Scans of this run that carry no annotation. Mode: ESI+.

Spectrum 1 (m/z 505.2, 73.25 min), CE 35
488.7 / 41
487.8 / 32
486.2 / 19
483.6 / 34
464.9 / 16
464.0 / 18
460.2 / 18
457.1 / 28
447.1 / 19
443.1 / 25
393.4 / 15
368.1 / 14
349.2 / 13
334.8 / 14
310.1 / 15
283.3 / 17
266.2 / 13
255.1 / 37
254.1 / 100
253.0 / 30
249.0 / 18
232.3 / 23

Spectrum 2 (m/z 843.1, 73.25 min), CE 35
834.0 / 13
825.8 / 10
824.4 / 14
808.2 / 16
794.2 / 11
752.9 / 4
717.3 / 7
612.7 / 5
591.1 / 63
590.3 / 100
567.4 / 10
539.2 / 11
507.4 / 9
468.4 / 5
455.2 / 14
419.2 / 10
395.2 / 5
315.3 / 4

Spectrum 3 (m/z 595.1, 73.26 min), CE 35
360.6 / 4
343.0 / 100
307.1 / 4

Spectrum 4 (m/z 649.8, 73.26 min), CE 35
649.6 / 7
631.1 / 5
604.0 / 16
603.0 / 6
591.4 / 6
524.0 / 66
398.1 / 100
397.3 / 17
351.9 / 13
308.2 / 4

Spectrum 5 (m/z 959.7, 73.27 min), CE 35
913.0 / 15
893.2 / 74
815.8 / 44
671.0 / 7
669.4 / 16
643.1 / 13
628.5 / 100
549.2 / 58
467.0 / 36

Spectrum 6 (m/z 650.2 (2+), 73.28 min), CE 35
524.0 / 100
398.0 / 10

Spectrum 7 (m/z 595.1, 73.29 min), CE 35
360.7 / 5
343.0 / 100

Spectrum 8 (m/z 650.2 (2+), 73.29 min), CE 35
524.2 / 100
397.9 / 4

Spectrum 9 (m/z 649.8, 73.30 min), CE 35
649.6 / 4
603.9 / 16
603.0 / 9
524.1 / 53
522.7 / 8
397.9 / 100
396.5 / 5
352.2 / 13
308.0 / 4

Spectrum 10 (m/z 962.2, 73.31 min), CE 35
962.1 / 23
916.0 / 53
831.3 / 19
803.9 / 35
740.4 / 62
710.0 / 100
708.9 / 25
598.0 / 14
457.2 / 19

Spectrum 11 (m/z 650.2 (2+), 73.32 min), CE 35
524.1 / 100
398.0 / 11

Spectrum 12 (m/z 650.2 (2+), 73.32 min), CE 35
524.1 / 100
398.0 / 5

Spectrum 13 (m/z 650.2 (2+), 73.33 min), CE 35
524.4 / 100

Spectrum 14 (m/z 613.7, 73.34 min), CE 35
596.1 / 65
594.9 / 100
589.9 / 13
586.0 / 7
567.8 / 14
549.1 / 7
487.4 / 73
473.1 / 14
457.2 / 6
433.9 / 7
391.3 / 7
362.1 / 14
361.1 / 24
360.3 / 11
344.0 / 15
343.1 / 20
341.5 / 15
315.2 / 12
308.4 / 7
307.4 / 34
253.1 / 23
231.2 / 7

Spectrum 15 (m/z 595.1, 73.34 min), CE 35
360.6 / 6
343.0 / 100

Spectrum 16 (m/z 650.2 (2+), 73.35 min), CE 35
524.0 / 100
398.0 / 11

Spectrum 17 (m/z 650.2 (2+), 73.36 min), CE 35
524.7 / 5
524.1 / 100
398.0 / 5

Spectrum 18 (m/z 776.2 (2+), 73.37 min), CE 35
766.4 / 7
758.9 / 48
758.0 / 33
744.2 / 21
740.8 / 6
739.8 / 22
730.7 / 8
729.8 / 5
650.4 / 73
610.3 / 7
573.8 / 11
561.6 / 25
542.9 / 16
525.0 / 24
524.0 / 65
507.0 / 100
493.2 / 9
478.3 / 6
379.4 / 9
355.3 / 6
321.3 / 29
310.0 / 7

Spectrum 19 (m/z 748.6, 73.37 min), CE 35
748.8 / 25
731.2 / 37
730.4 / 100
726.0 / 18
721.0 / 31
705.7 / 36
690.1 / 55
673.6 / 17
670.4 / 49
660.1 / 24
652.2 / 33
630.8 / 18
629.0 / 16
538.2 / 63
512.8 / 46
497.0 / 21
496.0 / 94
479.5 / 23
478.1 / 35
365.4 / 16
344.2 / 44
331.3 / 20

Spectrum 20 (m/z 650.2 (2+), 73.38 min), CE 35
524.4 / 100

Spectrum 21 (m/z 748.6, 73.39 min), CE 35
739.4 / 14
730.3 / 78
724.4 / 16
712.8 / 17
710.9 / 27
703.7 / 27
652.1 / 12
649.9 / 13
627.3 / 33
622.7 / 54
622.0 / 28
600.3 / 19
559.7 / 18
537.1 / 23
512.6 / 17
495.9 / 100
483.5 / 22
481.2 / 17
479.7 / 21
424.3 / 28
398.3 / 17
376.0 / 17

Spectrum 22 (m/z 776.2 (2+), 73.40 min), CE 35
1046.8 / 12
946.8 / 12
923.9 / 10
761.0 / 22
758.5 / 100
748.8 / 12
744.2 / 15
741.2 / 11
740.0 / 15
731.7 / 12
730.6 / 28
717.5 / 12
687.3 / 21
650.1 / 17
642.3 / 30
541.8 / 18
525.0 / 93
524.3 / 47
506.9 / 43
505.9 / 18
479.3 / 11
374.0 / 12

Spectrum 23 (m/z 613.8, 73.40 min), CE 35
596.7 / 9
596.0 / 51
595.1 / 100
590.5 / 7
580.9 / 10
568.0 / 18
567.1 / 37
542.4 / 7
508.6 / 10
487.4 / 28
486.6 / 15
455.3 / 11
362.1 / 14
361.1 / 34
344.1 / 35
343.3 / 10
315.0 / 20
307.3 / 13
306.3 / 7
305.4 / 10
254.1 / 15
253.0 / 34

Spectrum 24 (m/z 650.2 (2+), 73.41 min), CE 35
524.4 / 100

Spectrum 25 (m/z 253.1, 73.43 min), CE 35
253.1 / 21
239.2 / 25
226.0 / 17
198.1 / 5
186.2 / 7
180.0 / 4
153.0 / 4
151.9 / 100
150.9 / 93
130.0 / 9
128.9 / 10
103.0 / 5

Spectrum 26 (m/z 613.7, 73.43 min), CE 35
596.0 / 74
595.1 / 100
594.3 / 20
590.3 / 38
567.9 / 41
567.0 / 13
565.6 / 19
553.1 / 17
487.6 / 27
486.6 / 56
478.2 / 17
369.1 / 10
362.1 / 19
361.0 / 52
360.0 / 11
344.0 / 39
343.0 / 13
309.2 / 17
307.5 / 31
306.4 / 31
253.2 / 30
237.2 / 15

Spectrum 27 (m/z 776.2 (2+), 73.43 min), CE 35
1299.1 / 31
1297.8 / 50
1045.9 / 28
1018.3 / 25
946.8 / 22
794.8 / 15
754.1 / 15
752.7 / 34
716.4 / 43
691.4 / 100
650.7 / 60
646.4 / 19
641.3 / 19
576.9 / 16
561.2 / 26
524.0 / 61
504.8 / 29
437.3 / 14
394.1 / 40
369.2 / 29
349.0 / 33
325.3 / 35

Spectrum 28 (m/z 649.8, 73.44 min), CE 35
604.0 / 18
603.3 / 7
524.1 / 44
397.9 / 100
352.0 / 12
308.0 / 6

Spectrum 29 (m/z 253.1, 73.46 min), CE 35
253.1 / 11
239.0 / 19
238.1 / 6
226.0 / 18
198.2 / 14
196.9 / 4
185.1 / 5
180.0 / 4
169.8 / 7
168.0 / 11
153.0 / 6
151.9 / 97
150.9 / 100
130.0 / 13
129.0 / 11
105.8 / 4

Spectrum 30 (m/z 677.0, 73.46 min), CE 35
667.6 / 12
658.4 / 15
653.5 / 18
641.0 / 4
639.4 / 6
631.0 / 8
617.7 / 9
597.0 / 8
577.2 / 7
562.5 / 9
559.3 / 4
551.4 / 100
550.6 / 27
531.6 / 8
443.4 / 6
425.3 / 4
381.1 / 7
367.4 / 5
276.9 / 5

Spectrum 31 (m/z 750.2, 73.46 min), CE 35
734.7 / 20
732.9 / 25
731.9 / 100
726.9 / 76
713.9 / 31
704.3 / 21
690.1 / 30
677.3 / 33
669.6 / 64
654.1 / 44
625.1 / 43
623.9 / 80
614.2 / 20
606.2 / 33
602.0 / 66
575.5 / 29
562.0 / 21
543.4 / 27
535.1 / 37
498.0 / 50
450.8 / 29
401.2 / 20

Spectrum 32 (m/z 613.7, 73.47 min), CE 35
599.6 / 21
596.1 / 99
595.0 / 100
590.2 / 19
568.0 / 48
567.1 / 40
553.3 / 15
552.2 / 26
499.5 / 13
487.8 / 32
486.9 / 88
486.0 / 13
455.1 / 48
415.4 / 15
361.9 / 53
361.0 / 58
344.0 / 71
343.0 / 39
341.8 / 25
315.2 / 22
307.5 / 24
253.1 / 14

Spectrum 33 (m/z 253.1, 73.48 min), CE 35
253.0 / 17
240.1 / 7
239.1 / 32
226.0 / 24
198.2 / 5
186.1 / 5
179.8 / 8
168.9 / 4
165.9 / 4
152.8 / 5
151.9 / 100
150.9 / 90
129.9 / 22
128.8 / 5

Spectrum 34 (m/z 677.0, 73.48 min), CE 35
663.4 / 6
661.2 / 29
659.3 / 38
618.1 / 8
614.0 / 13
605.1 / 6
603.4 / 9
575.3 / 6
561.3 / 17
551.7 / 56
551.0 / 100
546.4 / 5
533.2 / 13
518.9 / 10
515.4 / 9
491.2 / 8
425.2 / 9
424.3 / 16
399.3 / 7
365.2 / 8
359.4 / 8
295.1 / 6

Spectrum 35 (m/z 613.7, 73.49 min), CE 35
613.4 / 26
605.3 / 26
596.3 / 60
595.2 / 100
594.3 / 12
577.5 / 13
567.2 / 39
488.1 / 18
486.9 / 77
455.0 / 19
454.3 / 13
379.3 / 14
362.2 / 30
361.1 / 76
360.2 / 17
355.4 / 12
344.0 / 41
343.1 / 19
342.1 / 19
308.7 / 13
305.4 / 14
253.2 / 27

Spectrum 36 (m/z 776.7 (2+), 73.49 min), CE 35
1259.8 / 12
1048.0 / 23
1014.4 / 11
906.9 / 14
758.7 / 100
757.4 / 12
730.9 / 14
729.9 / 13
712.7 / 9
651.2 / 9
650.4 / 44
642.2 / 15
600.9 / 10
541.3 / 13
524.8 / 62
523.6 / 27
506.8 / 90
462.9 / 10
461.1 / 11
398.3 / 8
355.4 / 13
231.2 / 22

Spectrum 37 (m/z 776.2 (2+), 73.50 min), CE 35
767.9 / 20
759.5 / 39
757.7 / 24
756.8 / 31
735.7 / 19
732.5 / 35
730.9 / 43
703.9 / 19
692.2 / 44
649.5 / 22
642.4 / 28
641.6 / 46
593.4 / 18
523.9 / 100
523.1 / 21
503.3 / 48
500.2 / 19
481.5 / 46
461.5 / 18
257.1 / 26
255.4 / 28
253.1 / 33

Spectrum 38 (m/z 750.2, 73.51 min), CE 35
750.1 / 24
741.5 / 22
735.6 / 11
733.3 / 11
731.9 / 100
730.6 / 21
727.2 / 26
726.4 / 48
714.0 / 18
678.9 / 16
675.2 / 20
671.8 / 14
670.1 / 15
666.5 / 13
633.2 / 18
627.4 / 21
624.8 / 15
624.1 / 11
623.2 / 41
498.0 / 28
409.3 / 16
253.2 / 12

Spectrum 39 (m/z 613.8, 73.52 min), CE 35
599.3 / 25
597.7 / 12
595.9 / 100
594.9 / 91
585.3 / 13
568.2 / 20
567.3 / 33
507.6 / 14
487.1 / 51
454.9 / 21
367.4 / 11
361.9 / 40
361.0 / 52
360.1 / 17
344.0 / 39
343.0 / 32
342.1 / 22
337.4 / 12
308.2 / 11
307.1 / 20
253.2 / 44
204.2 / 12

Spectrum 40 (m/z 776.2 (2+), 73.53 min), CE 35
1297.7 / 9
1046.0 / 32
908.5 / 25
778.2 / 39
758.1 / 43
739.2 / 20
729.7 / 15
691.8 / 23
687.6 / 9
655.3 / 32
650.1 / 100
623.3 / 57
618.3 / 64
607.7 / 31
548.5 / 18
524.3 / 18
523.5 / 18
508.3 / 16
495.5 / 14
473.5 / 15
469.6 / 11
403.2 / 36

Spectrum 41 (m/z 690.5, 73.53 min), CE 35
682.1 / 16
675.0 / 15
673.5 / 38
672.0 / 57
667.3 / 77
655.3 / 28
654.5 / 18
648.6 / 25
645.8 / 56
618.0 / 38
617.1 / 16
600.1 / 71
574.9 / 18
564.9 / 100
563.8 / 79
556.2 / 15
438.1 / 53
437.1 / 29
375.5 / 57
371.6 / 19
253.4 / 19
200.2 / 24

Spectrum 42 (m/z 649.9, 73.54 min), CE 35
603.9 / 16
524.0 / 90
398.0 / 100
397.3 / 10
352.0 / 15
307.9 / 4

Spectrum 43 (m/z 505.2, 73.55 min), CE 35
488.2 / 11
487.4 / 69
476.9 / 10
469.1 / 21
461.2 / 71
460.1 / 24
433.4 / 30
431.2 / 47
417.3 / 13
405.3 / 29
373.3 / 15
357.1 / 26
323.4 / 11
313.1 / 15
310.7 / 11
310.0 / 13
303.1 / 15
254.7 / 49
253.2 / 100
237.2 / 9
190.1 / 20
177.2 / 20

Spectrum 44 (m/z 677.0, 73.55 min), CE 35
676.6 / 7
668.0 / 6
658.7 / 8
657.1 / 11
654.3 / 6
653.6 / 11
640.8 / 6
636.0 / 8
616.3 / 8
573.7 / 12
570.9 / 5
557.3 / 5
552.2 / 6
551.0 / 100
531.2 / 8
527.4 / 7
425.1 / 18
424.2 / 13
406.2 / 6
371.3 / 5
336.9 / 5
306.1 / 6

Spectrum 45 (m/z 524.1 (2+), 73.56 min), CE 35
398.2 / 100

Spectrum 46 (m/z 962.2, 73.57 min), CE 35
939.3 / 37
922.1 / 83
916.5 / 53
860.0 / 18
858.2 / 19
847.4 / 41
840.3 / 15
713.3 / 21
710.3 / 100
691.3 / 19
683.0 / 52
581.5 / 14
565.3 / 19
459.5 / 65
457.1 / 28
429.2 / 12
379.2 / 19

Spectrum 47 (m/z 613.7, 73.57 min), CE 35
596.0 / 73
595.0 / 100
568.2 / 17
567.2 / 32
527.2 / 12
507.3 / 12
496.1 / 21
487.6 / 34
486.7 / 92
465.2 / 14
455.1 / 21
415.1 / 13
379.0 / 13
362.0 / 40
361.0 / 62
349.4 / 17
344.0 / 72
343.0 / 34
342.0 / 25
307.4 / 32
306.1 / 18
253.0 / 40

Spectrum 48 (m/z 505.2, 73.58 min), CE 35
505.3 / 49
487.4 / 100
472.9 / 9
471.0 / 22
461.1 / 15
455.2 / 43
415.6 / 9
401.3 / 24
389.4 / 28
387.5 / 16
371.0 / 18
335.3 / 10
331.4 / 12
319.2 / 12
312.8 / 17
311.5 / 19
291.4 / 9
282.0 / 19
277.2 / 9
259.1 / 10
253.2 / 52
159.0 / 11

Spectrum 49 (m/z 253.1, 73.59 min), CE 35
240.1 / 28
239.2 / 12
227.1 / 15
199.1 / 5
189.1 / 5
184.2 / 4
179.0 / 4
169.1 / 7
167.0 / 5
155.9 / 5
152.9 / 97
151.8 / 100
150.9 / 53
130.9 / 16
130.0 / 10

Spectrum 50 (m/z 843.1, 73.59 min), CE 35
838.2 / 5
828.3 / 12
826.2 / 6
825.5 / 23
824.9 / 20
821.6 / 8
770.9 / 12
754.1 / 5
716.9 / 26
708.9 / 17
706.8 / 13
645.7 / 9
625.4 / 13
623.3 / 6
609.8 / 8
591.4 / 12
590.4 / 47
589.6 / 100
521.4 / 7
391.6 / 7
359.1 / 5
253.9 / 6

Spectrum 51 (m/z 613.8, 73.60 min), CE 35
596.1 / 58
595.1 / 100
586.4 / 37
585.5 / 17
568.2 / 32
567.5 / 30
562.2 / 18
488.2 / 17
487.2 / 55
439.4 / 21
425.7 / 17
378.9 / 20
361.9 / 23
361.0 / 58
344.2 / 44
343.1 / 50
342.1 / 47
315.1 / 21
308.2 / 21
307.5 / 31
305.4 / 22
254.1 / 19

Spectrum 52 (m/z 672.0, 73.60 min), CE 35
654.2 / 40
653.3 / 54
639.8 / 77
625.5 / 19
621.5 / 26
609.2 / 22
607.9 / 25
605.2 / 24
545.0 / 64
539.7 / 17
513.2 / 61
460.9 / 25
455.3 / 18
448.4 / 31
419.2 / 100
418.3 / 23
415.0 / 45
411.3 / 19
405.0 / 25
397.2 / 32
324.1 / 19
280.3 / 25

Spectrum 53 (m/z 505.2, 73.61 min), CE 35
505.0 / 12
503.6 / 9
487.2 / 43
471.3 / 32
447.1 / 28
445.3 / 23
443.5 / 13
417.3 / 21
389.4 / 10
377.5 / 10
375.1 / 10
373.2 / 27
357.3 / 17
319.3 / 12
303.2 / 10
270.8 / 13
254.5 / 9
253.2 / 100
251.2 / 15
238.0 / 13
183.2 / 12
175.2 / 29

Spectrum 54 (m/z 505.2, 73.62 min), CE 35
487.5 / 6
447.0 / 5
313.1 / 4
282.2 / 5
254.1 / 100
253.0 / 84

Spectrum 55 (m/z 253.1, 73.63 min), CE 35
240.0 / 38
239.2 / 4
237.2 / 7
227.2 / 19
199.1 / 12
186.9 / 4
185.1 / 5
180.9 / 4
169.1 / 7
153.0 / 100
152.0 / 61
150.9 / 29
130.9 / 11
130.0 / 15
128.9 / 11

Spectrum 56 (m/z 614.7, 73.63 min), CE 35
606.5 / 11
605.1 / 15
597.0 / 92
595.9 / 100
569.1 / 21
556.4 / 13
555.5 / 11
551.5 / 12
526.7 / 12
488.8 / 10
487.3 / 20
471.1 / 17
455.5 / 13
400.3 / 10
363.1 / 18
362.0 / 16
361.2 / 14
344.0 / 35
318.6 / 10
308.6 / 11
307.4 / 34
252.9 / 30

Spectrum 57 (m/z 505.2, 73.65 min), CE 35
488.2 / 7
313.0 / 4
282.3 / 5
254.1 / 100
253.0 / 91

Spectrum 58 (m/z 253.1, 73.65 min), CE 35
240.1 / 21
239.2 / 6
227.1 / 10
226.0 / 4
199.2 / 6
198.0 / 4
180.1 / 6
173.0 / 5
155.0 / 4
153.0 / 100
151.9 / 78
150.9 / 38
130.0 / 13
128.9 / 12

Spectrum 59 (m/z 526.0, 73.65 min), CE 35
400.3 / 35
399.3 / 100
398.6 / 22

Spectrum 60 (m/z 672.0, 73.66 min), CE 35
654.3 / 20
653.5 / 56
649.8 / 34
583.3 / 20
567.5 / 36
565.7 / 35
563.0 / 39
546.3 / 39
545.6 / 50
526.4 / 19
516.8 / 24
512.8 / 39
431.9 / 19
423.3 / 31
420.1 / 25
419.1 / 100
415.2 / 27
409.4 / 27
397.4 / 20
365.4 / 26
356.7 / 20
237.1 / 26

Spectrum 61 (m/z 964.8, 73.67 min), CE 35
947.8 / 41
946.8 / 53
934.1 / 27
917.3 / 18
901.1 / 39
878.0 / 19
838.1 / 40
778.7 / 22
770.3 / 22
713.1 / 41
712.2 / 100
710.8 / 36
665.8 / 39
636.9 / 22
630.3 / 30
618.5 / 42
576.1 / 31
574.9 / 16
573.5 / 36
477.2 / 57
440.0 / 34
376.3 / 46

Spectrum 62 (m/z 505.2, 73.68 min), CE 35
497.0 / 4
488.2 / 8
487.4 / 6
461.3 / 7
459.9 / 5
322.2 / 5
313.0 / 8
305.1 / 4
282.4 / 6
256.4 / 5
255.0 / 4
254.1 / 100
253.1 / 80
223.2 / 5

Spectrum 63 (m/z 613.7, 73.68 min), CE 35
596.1 / 84
595.1 / 91
585.2 / 25
583.6 / 14
567.2 / 27
555.2 / 12
487.3 / 100
483.4 / 14
481.5 / 21
397.2 / 12
395.6 / 11
385.3 / 13
362.0 / 40
360.9 / 71
349.3 / 35
344.1 / 37
343.0 / 39
342.0 / 39
307.5 / 14
305.5 / 23
283.2 / 11
253.1 / 24

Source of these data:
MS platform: LTQ-FT (Thermo Fisher Scientific)
Run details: a blank or control run
Dataset: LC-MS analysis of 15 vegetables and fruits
